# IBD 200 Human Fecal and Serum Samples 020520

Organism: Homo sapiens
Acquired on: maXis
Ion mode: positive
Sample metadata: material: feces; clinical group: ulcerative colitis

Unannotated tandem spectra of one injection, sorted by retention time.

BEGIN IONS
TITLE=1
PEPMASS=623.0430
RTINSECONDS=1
540.006 100
477.988 36
558.017 36
475.994 21
455.987 18
413.975 16
393.971 15
415.975 13
541.010 13
331.954 9
351.960 7
END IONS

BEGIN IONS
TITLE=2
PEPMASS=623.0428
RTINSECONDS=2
540.006 100
477.988 33
558.018 29
393.969 18
455.986 17
475.994 16
415.975 13
541.010 11
413.977 11
331.952 8
351.958 6
289.944 5
457.984 5
478.991 4
END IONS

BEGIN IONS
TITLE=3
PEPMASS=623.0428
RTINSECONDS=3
540.006 100
477.990 37
558.016 31
475.991 21
393.970 20
455.988 17
413.977 13
541.007 12
415.974 10
331.954 8
351.960 7
125.991 6
457.984 6
559.019 5
END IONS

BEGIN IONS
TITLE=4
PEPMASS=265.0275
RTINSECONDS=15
98.975 100
84.959 15
110.973 11
116.985 10
98.061 8
84.081 6
99.979 6
144.979 5
87.044 4
126.969 4
110.070 4
124.990 4
128.072 4
68.964 4
END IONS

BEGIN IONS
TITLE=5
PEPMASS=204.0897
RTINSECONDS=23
84.044 100
68.049 51
114.055 35
94.065 25
112.076 23
82.065 12
96.043 10
140.069 9
186.074 8
142.050 6
130.049 5
98.061 4
84.080 4
110.059 3
END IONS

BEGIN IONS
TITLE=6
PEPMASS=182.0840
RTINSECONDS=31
91.054 100
107.048 39
95.049 24
77.039 24
119.050 21
136.075 13
105.044 12
123.043 11
65.038 8
92.059 4
117.058 4
94.040 3
END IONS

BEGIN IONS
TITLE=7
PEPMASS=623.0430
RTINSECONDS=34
540.006 100
477.989 40
558.015 31
475.995 18
393.971 17
455.985 16
541.011 12
413.975 11
331.954 10
415.973 10
351.961 7
353.956 5
457.983 4
478.986 4
END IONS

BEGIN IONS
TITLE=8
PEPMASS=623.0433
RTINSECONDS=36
540.007 100
477.990 39
558.017 35
475.996 19
393.971 18
455.987 16
541.009 14
413.977 13
415.974 10
351.960 8
331.955 7
457.983 6
END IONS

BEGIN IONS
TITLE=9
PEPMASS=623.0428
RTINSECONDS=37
540.006 100
477.989 36
558.018 31
475.994 17
455.989 17
393.971 16
415.971 14
413.976 11
331.953 9
541.009 9
351.959 4
END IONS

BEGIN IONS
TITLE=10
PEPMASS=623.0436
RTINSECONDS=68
540.006 100
558.017 37
477.989 34
475.992 21
455.988 18
393.968 17
415.972 13
541.009 11
413.977 11
331.951 8
351.962 7
END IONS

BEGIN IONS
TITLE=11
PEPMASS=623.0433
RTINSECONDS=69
540.006 100
477.989 36
558.017 34
475.996 18
455.988 17
393.973 16
541.008 13
415.972 10
413.975 9
457.981 7
331.953 7
351.962 6
289.943 5
559.020 5
END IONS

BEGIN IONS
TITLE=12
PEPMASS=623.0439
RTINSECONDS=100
540.005 100
477.989 37
558.017 35
393.970 20
455.988 18
475.994 14
541.011 13
413.978 11
415.971 10
331.954 10
351.960 7
289.942 6
457.982 5
125.991 5
END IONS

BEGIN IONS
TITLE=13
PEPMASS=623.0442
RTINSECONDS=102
540.006 100
477.989 35
558.016 32
475.993 17
455.989 17
393.971 16
415.973 11
413.978 11
541.008 8
331.952 8
457.983 6
289.944 6
351.961 5
478.985 5
END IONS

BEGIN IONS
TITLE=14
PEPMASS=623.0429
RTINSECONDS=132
540.006 100
477.989 36
558.017 34
393.971 21
475.995 20
455.987 17
415.971 15
413.978 12
541.009 11
351.961 8
331.954 8
353.954 4
END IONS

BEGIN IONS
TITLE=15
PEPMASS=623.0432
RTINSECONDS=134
540.006 100
477.989 35
558.018 31
475.993 24
393.971 19
455.987 16
415.973 14
413.976 11
331.954 10
541.008 9
351.959 6
395.964 5
353.956 5
125.990 5
END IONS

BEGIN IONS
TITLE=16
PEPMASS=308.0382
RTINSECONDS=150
272.996 100
291.005 17
273.997 14
201.013 14
245.004 14
173.018 9
146.023 7
226.990 7
171.002 6
146.006 5
229.007 4
129.043 4
160.994 4
174.019 3
END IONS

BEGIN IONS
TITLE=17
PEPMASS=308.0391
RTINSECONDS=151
272.996 100
291.007 18
173.014 16
201.011 13
244.999 10
274.000 10
146.006 9
129.043 8
146.022 7
226.990 6
171.004 6
229.004 4
198.996 4
188.989 3
END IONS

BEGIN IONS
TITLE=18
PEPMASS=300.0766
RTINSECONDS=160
148.038 100
136.060 72
120.046 28
135.031 14
166.049 13
149.041 7
92.049 5
116.070 5
134.057 4
119.034 4
137.062 4
84.079 4
158.927 4
111.082 4
END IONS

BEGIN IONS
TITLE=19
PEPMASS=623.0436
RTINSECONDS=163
540.005 100
477.987 34
558.017 33
475.993 21
455.986 18
393.971 15
541.010 12
413.977 10
351.958 10
415.971 10
331.953 9
457.987 5
291.939 5
478.988 4
END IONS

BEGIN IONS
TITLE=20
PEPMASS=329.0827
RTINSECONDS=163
293.055 100
249.065 36
265.060 32
294.060 13
311.068 13
209.071 10
221.069 6
250.068 5
192.068 5
237.066 5
224.035 5
193.078 5
196.038 4
266.064 4
END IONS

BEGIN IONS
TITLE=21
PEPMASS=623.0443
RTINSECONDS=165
540.007 100
558.017 32
477.989 26
455.987 22
475.993 19
393.970 17
413.975 14
541.010 10
415.970 9
331.953 8
559.016 6
351.958 5
269.939 5
478.986 5
END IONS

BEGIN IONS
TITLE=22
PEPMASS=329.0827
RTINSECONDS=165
293.055 100
265.060 33
249.065 30
311.068 25
294.057 16
266.058 8
237.067 6
192.067 6
250.068 6
209.070 5
196.041 5
224.035 4
283.070 3
312.070 2
END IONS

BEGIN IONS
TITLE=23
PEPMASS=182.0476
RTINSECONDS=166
80.050 100
108.044 29
81.033 12
77.039 9
81.052 8
136.039 5
55.934 5
92.049 5
91.055 5
123.043 4
164.034 4
91.020 4
72.937 3
109.048 3
END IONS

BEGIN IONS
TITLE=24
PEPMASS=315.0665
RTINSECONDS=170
279.039 100
235.049 37
251.044 26
280.042 20
297.049 15
195.054 14
223.049 13
179.060 6
236.054 6
207.054 6
252.047 6
224.051 5
281.049 2
140.051 2
END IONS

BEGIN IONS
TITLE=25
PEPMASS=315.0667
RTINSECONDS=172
279.039 100
235.050 45
251.045 32
297.050 18
195.055 16
223.050 16
280.043 13
179.060 10
207.055 9
236.053 6
252.048 5
167.060 3
224.035 3
196.039 3
END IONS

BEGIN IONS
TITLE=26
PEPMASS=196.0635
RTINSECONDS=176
108.044 100
80.049 69
136.039 38
178.048 6
107.049 5
81.053 4
137.041 4
110.059 3
109.047 3
81.033 3
92.049 2
109.025 2
150.053 2
END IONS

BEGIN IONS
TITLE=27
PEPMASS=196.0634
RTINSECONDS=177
108.044 100
80.049 76
136.038 31
109.048 6
92.049 5
110.060 4
178.049 4
81.053 3
65.039 2
109.028 2
END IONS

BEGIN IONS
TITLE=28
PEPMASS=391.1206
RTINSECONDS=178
178.049 100
196.059 65
136.039 43
179.052 11
197.063 7
108.043 6
152.071 3
110.059 2
137.042 2
END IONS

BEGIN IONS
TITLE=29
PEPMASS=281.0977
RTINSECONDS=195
108.043 100
124.086 93
120.080 68
92.049 57
103.054 21
186.031 17
156.012 16
204.042 15
95.061 12
213.112 12
65.039 12
107.058 11
123.080 10
148.036 9
END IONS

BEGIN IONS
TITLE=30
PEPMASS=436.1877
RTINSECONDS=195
344.095 100
212.018 97
362.113 67
380.118 48
147.069 44
180.047 39
132.099 31
274.126 30
303.053 26
END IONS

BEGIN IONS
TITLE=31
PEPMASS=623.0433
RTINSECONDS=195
540.006 100
477.989 38
558.017 26
475.993 18
393.973 16
415.973 16
455.987 15
413.977 13
541.005 11
351.960 9
331.957 8
353.955 6
457.985 5
289.944 5
END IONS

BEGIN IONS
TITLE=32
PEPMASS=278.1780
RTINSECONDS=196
124.087 100
120.079 69
243.077 69
186.033 61
156.011 51
108.044 44
204.042 42
92.049 38
261.084 37
131.128 34
72.081 28
107.049 24
244.077 20
200.070 19
END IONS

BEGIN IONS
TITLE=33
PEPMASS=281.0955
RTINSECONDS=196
124.086 100
108.044 70
120.080 60
198.055 52
92.049 38
243.073 35
200.070 31
172.076 25
202.050 23
148.039 22
200.034 19
226.050 19
116.051 19
160.074 17
END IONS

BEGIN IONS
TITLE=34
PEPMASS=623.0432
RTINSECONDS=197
540.006 100
477.991 37
558.016 31
475.992 22
393.969 19
455.986 15
415.971 14
541.010 12
413.978 11
478.985 7
331.953 7
351.960 6
289.942 5
457.986 5
END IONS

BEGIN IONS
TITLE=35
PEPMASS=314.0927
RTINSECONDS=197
148.039 100
166.049 23
120.044 22
149.042 6
296.088 4
180.063 4
121.047 3
135.030 3
236.053 2
167.052 2
END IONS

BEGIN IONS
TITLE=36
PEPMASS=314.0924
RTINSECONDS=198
148.038 100
120.044 29
166.048 20
149.042 7
92.048 5
121.048 3
296.088 3
122.058 3
294.118 2
END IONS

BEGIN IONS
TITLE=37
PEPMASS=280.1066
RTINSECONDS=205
120.079 100
103.054 30
121.084 20
104.058 8
135.029 8
160.075 7
160.041 7
188.032 6
261.086 6
218.043 5
120.039 5
200.036 5
END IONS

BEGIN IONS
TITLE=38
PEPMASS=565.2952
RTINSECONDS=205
136.077 100
334.142 80
180.108 77
550.159 74
499.267 69
397.094 67
483.279 66
END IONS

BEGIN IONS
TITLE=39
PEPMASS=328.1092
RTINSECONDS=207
162.055 100
180.064 22
134.060 20
135.029 20
106.065 12
124.074 6
120.047 6
122.058 6
168.072 6
190.048 6
120.079 6
163.062 5
136.180 5
164.059 5
END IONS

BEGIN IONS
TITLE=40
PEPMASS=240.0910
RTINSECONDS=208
135.030 100
162.053 91
134.060 52
106.065 49
79.041 27
107.036 23
153.040 12
108.043 8
180.065 8
136.032 7
163.055 7
153.020 6
81.070 6
135.062 5
END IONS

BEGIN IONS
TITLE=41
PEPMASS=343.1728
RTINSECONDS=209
148.038 100
166.050 37
149.043 22
120.044 22
120.082 7
146.024 5
146.062 5
103.054 5
194.046 5
292.040 5
119.048 4
153.042 4
135.030 4
180.062 4
END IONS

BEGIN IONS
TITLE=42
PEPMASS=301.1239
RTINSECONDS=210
120.080 100
103.053 33
121.082 15
129.072 6
86.095 6
119.074 6
135.034 5
91.054 5
168.072 5
166.976 5
228.073 5
105.040 5
134.018 5
180.100 4
END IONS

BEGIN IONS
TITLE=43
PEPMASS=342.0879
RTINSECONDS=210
148.038 100
166.048 41
149.042 18
120.044 15
292.041 9
120.078 9
121.046 8
92.055 7
289.168 7
265.097 6
161.098 6
117.033 6
297.141 6
END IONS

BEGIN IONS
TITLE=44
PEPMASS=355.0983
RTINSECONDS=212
319.070 100
337.080 16
320.075 12
291.076 10
275.085 6
247.088 5
263.081 4
339.095 3
321.078 3
235.090 2
END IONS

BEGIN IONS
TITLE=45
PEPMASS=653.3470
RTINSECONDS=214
651.222 100
127.039 88
598.281 85
129.065 68
285.129 68
328.144 68
END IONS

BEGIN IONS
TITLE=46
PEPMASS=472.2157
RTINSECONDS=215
317.113 100
299.103 73
318.118 18
335.127 9
281.092 8
124.075 5
300.102 5
455.249 4
301.114 4
135.083 4
250.140 4
455.077 3
86.096 3
180.101 3
END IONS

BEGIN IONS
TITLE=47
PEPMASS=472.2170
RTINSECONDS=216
299.103 100
317.113 89
300.106 25
318.116 21
281.091 13
138.091 10
124.075 9
335.121 9
182.078 5
206.116 4
116.070 4
96.080 4
319.110 3
249.097 3
END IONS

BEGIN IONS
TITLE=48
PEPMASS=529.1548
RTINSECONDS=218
363.098 100
345.087 57
511.135 52
381.107 47
529.147 45
493.123 35
364.097 22
512.139 21
346.088 19
382.111 12
494.124 9
317.089 9
377.111 8
160.038 7
END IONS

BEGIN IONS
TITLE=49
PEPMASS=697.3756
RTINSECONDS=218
116.069 100
493.764 77
END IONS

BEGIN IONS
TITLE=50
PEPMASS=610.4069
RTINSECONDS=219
592.384 100
593.385 40
138.092 15
468.135 14
594.419 13
116.070 10
287.064 10
358.863 7
451.076 6
450.129 6
454.131 6
437.099 6
END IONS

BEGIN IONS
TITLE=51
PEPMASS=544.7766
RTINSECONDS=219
535.761 100
536.260 53
536.769 17
509.124 11
537.265 8
229.156 7
373.172 6
116.069 6
542.176 5
198.918 5
115.987 5
147.048 5
222.125 5
END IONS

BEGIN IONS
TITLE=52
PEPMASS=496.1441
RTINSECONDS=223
180.064 100
299.065 72
162.055 59
281.055 34
317.079 31
300.066 14
481.122 14
363.098 14
181.069 14
136.038 8
163.058 6
345.084 6
381.107 6
464.120 5
END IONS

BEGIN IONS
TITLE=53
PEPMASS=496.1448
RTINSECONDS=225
180.065 100
162.054 83
299.065 57
317.077 33
281.056 19
181.069 14
300.070 11
134.059 6
136.038 5
282.061 5
475.255 4
345.089 4
363.095 4
381.108 4
END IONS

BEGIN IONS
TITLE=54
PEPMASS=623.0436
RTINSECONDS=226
540.006 100
477.989 32
558.016 29
475.993 19
455.988 16
393.969 12
415.971 11
541.010 10
413.976 10
331.952 10
457.986 7
478.983 5
END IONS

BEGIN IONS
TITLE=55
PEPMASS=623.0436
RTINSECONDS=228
540.006 100
477.991 41
558.016 35
455.986 21
475.995 20
393.970 18
415.973 11
541.007 11
413.975 10
331.957 7
351.963 7
373.963 6
353.955 5
269.934 5
END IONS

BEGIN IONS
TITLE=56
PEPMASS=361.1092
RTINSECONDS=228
162.054 100
180.065 23
163.058 15
134.060 10
106.064 8
181.068 4
107.068 3
END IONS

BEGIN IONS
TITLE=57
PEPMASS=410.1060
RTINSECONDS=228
374.078 100
392.087 43
375.078 29
320.067 13
346.082 10
330.089 9
393.090 9
292.068 9
240.048 8
301.060 8
318.084 7
376.084 7
331.074 7
347.087 6
END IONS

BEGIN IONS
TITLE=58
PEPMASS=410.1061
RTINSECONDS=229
374.076 100
392.087 36
320.065 29
375.081 26
330.085 14
346.081 13
292.071 9
318.086 9
240.050 8
290.089 8
393.088 7
178.049 7
301.063 7
302.095 6
END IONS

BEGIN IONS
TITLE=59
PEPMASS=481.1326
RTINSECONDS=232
427.093 100
445.104 82
463.113 58
446.105 31
464.119 27
428.095 25
180.101 14
189.056 9
479.256 9
429.089 6
399.100 6
447.099 5
384.092 5
73.084 5
END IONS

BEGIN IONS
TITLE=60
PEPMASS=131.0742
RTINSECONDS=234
103.054 100
77.038 81
105.044 18
101.037 17
102.046 16
END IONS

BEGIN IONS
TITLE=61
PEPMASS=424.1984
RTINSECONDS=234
180.102 100
124.076 17
181.105 12
303.169 5
232.095 4
208.094 4
END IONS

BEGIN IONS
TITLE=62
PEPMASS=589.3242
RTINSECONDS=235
587.287 100
177.113 99
586.313 68
349.186 61
587.212 56
439.125 54
250.156 50
569.316 50
END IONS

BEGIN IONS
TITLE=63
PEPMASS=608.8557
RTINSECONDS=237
133.082 100
379.123 67
251.121 61
303.169 57
86.097 54
570.172 54
177.112 52
606.112 52
371.215 51
530.897 49
606.183 46
379.157 45
END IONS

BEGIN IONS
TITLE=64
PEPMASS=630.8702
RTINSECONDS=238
133.085 100
628.259 65
87.046 61
305.157 46
393.213 46
629.253 44
557.199 41
482.264 41
89.057 40
END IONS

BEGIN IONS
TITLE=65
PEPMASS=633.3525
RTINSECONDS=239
630.330 100
133.084 91
631.339 54
89.059 52
630.832 45
331.175 30
333.202 30
229.118 27
516.896 26
558.938 26
221.136 25
571.422 25
521.261 24
END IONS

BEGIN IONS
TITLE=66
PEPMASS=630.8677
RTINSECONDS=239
133.085 100
89.060 82
611.375 43
482.250 36
552.192 30
579.327 29
END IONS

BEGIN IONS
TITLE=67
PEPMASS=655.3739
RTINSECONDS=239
653.260 100
133.085 73
652.169 69
652.325 60
634.156 57
240.092 57
652.847 56
653.176 51
653.147 50
393.210 49
653.343 47
229.154 45
411.218 44
622.027 41
END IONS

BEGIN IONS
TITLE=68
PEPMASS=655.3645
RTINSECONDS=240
652.354 100
652.844 96
133.085 90
240.084 61
89.058 53
393.203 52
653.353 36
548.983 33
438.258 30
111.046 29
186.086 26
287.146 26
229.160 24
END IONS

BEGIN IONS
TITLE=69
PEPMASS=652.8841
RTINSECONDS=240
133.084 100
89.060 68
305.156 44
602.200 43
137.060 37
240.087 37
303.164 37
393.202 31
385.099 30
635.243 30
291.017 26
581.024 26
END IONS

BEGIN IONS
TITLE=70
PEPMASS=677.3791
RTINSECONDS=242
674.352 100
89.059 49
674.856 42
177.107 40
481.255 31
155.068 31
303.167 29
505.257 28
133.084 27
166.088 23
437.235 23
674.154 22
626.273 21
221.135 21
END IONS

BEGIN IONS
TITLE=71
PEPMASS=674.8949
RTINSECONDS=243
133.084 100
177.110 81
89.059 56
261.135 43
393.208 37
287.149 28
111.046 28
364.052 25
305.161 24
331.186 23
END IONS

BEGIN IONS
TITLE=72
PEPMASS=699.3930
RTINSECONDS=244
133.085 100
688.394 42
177.113 31
331.171 28
137.059 25
696.361 25
696.885 20
267.116 20
643.998 20
688.890 19
481.257 18
END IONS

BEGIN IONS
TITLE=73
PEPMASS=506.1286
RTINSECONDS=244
470.099 100
488.113 49
452.087 46
471.097 29
489.117 16
453.094 15
84.081 7
454.103 6
145.012 6
468.086 6
472.102 6
192.108 4
70.068 4
161.096 4
END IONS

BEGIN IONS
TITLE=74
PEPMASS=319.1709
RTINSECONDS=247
148.074 100
166.086 42
194.080 34
134.060 32
176.068 15
149.080 12
106.066 10
132.078 9
136.073 8
107.071 8
120.079 6
135.069 6
108.077 5
130.064 5
END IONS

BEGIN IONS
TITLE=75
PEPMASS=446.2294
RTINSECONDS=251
180.102 100
144.059 48
142.044 28
145.062 9
181.103 9
146.054 6
303.171 5
304.177 5
108.085 4
415.107 4
184.089 4
138.093 4
124.078 4
120.080 4
END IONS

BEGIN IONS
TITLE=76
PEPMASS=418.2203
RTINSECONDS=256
294.136 100
295.141 35
120.080 18
235.121 16
249.140 13
383.107 6
279.114 5
296.143 4
132.078 4
401.118 4
192.076 3
268.196 3
121.092 3
140.036 3
END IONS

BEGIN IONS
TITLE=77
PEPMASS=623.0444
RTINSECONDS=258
540.005 100
477.989 35
558.017 31
455.986 20
475.992 20
393.970 18
541.009 13
415.970 12
413.977 11
331.953 10
457.983 6
289.941 6
351.960 4
559.023 4
END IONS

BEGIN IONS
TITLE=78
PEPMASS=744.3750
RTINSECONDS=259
303.171 100
180.100 72
304.173 19
317.113 17
442.200 15
END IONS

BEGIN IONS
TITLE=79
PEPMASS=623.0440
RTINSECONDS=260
540.005 100
477.990 34
558.015 32
455.986 20
475.994 19
393.970 18
541.008 14
413.975 12
415.973 12
331.951 9
351.959 9
457.981 6
478.985 5
END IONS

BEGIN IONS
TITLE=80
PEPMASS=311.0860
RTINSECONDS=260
156.076 100
108.044 67
92.049 50
156.010 21
154.061 20
173.057 11
245.103 10
218.024 7
141.053 7
127.050 7
155.068 6
157.078 6
230.079 6
125.058 5
END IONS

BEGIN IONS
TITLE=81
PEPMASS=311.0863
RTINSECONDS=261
156.076 100
108.044 66
92.049 56
156.010 23
154.060 13
173.058 13
141.054 9
155.067 8
245.103 7
65.039 7
125.057 6
127.049 5
218.025 5
93.054 4
END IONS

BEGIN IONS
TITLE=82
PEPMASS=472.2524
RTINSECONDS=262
180.102 100
347.154 13
181.108 10
301.151 10
303.170 9
470.312 8
168.066 8
267.161 6
124.077 6
247.062 4
345.102 4
469.182 4
END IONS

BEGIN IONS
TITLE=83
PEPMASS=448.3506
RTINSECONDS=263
430.332 100
431.334 28
128.070 13
100.075 6
161.133 6
432.337 5
255.211 5
273.220 4
428.318 3
140.106 2
END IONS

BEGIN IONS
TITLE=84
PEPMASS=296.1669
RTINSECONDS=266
124.075 100
110.059 22
125.080 17
225.143 11
285.158 11
136.073 11
164.069 10
212.132 9
81.057 8
180.102 8
80.949 7
150.101 7
178.090 6
251.111 6
END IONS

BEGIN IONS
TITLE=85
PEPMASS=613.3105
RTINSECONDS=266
365.147 100
613.302 55
490.229 31
366.152 30
313.152 15
321.158 12
325.157 12
491.238 11
446.240 6
489.226 5
326.158 5
329.142 5
343.163 4
190.080 4
END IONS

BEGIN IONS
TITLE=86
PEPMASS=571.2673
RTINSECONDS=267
317.112 100
130.064 30
299.105 23
318.123 17
300.105 8
180.102 5
319.124 5
552.125 5
407.130 4
138.094 4
444.149 4
255.046 3
442.203 3
519.101 3
END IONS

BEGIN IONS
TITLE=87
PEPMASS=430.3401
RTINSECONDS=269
128.070 100
161.134 15
255.212 12
412.314 11
159.115 10
157.097 10
100.076 9
136.039 9
147.115 8
158.119 8
140.107 8
349.054 7
393.068 7
307.120 6
END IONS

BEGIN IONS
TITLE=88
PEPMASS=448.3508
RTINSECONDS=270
430.331 100
431.336 33
128.070 31
161.132 6
432.338 5
273.221 4
255.210 4
100.076 4
156.102 3
129.072 3
140.106 2
END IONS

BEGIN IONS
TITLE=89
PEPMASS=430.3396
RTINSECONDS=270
128.070 100
273.222 22
161.132 19
140.108 16
412.323 16
121.098 13
255.212 12
107.086 10
100.075 10
384.065 8
173.132 8
81.033 6
274.225 6
110.063 6
END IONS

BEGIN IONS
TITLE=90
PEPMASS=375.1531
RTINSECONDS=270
284.048 100
131.073 61
286.045 42
166.041 38
258.031 33
249.080 26
256.051 20
167.047 19
285.052 16
302.055 15
228.055 15
130.066 14
276.042 14
260.029 10
END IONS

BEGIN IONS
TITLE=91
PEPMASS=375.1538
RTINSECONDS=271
284.047 100
131.073 63
258.033 50
166.041 36
286.045 36
228.056 20
285.049 19
302.059 19
249.078 16
256.054 16
276.039 15
167.048 14
230.039 10
221.085 10
END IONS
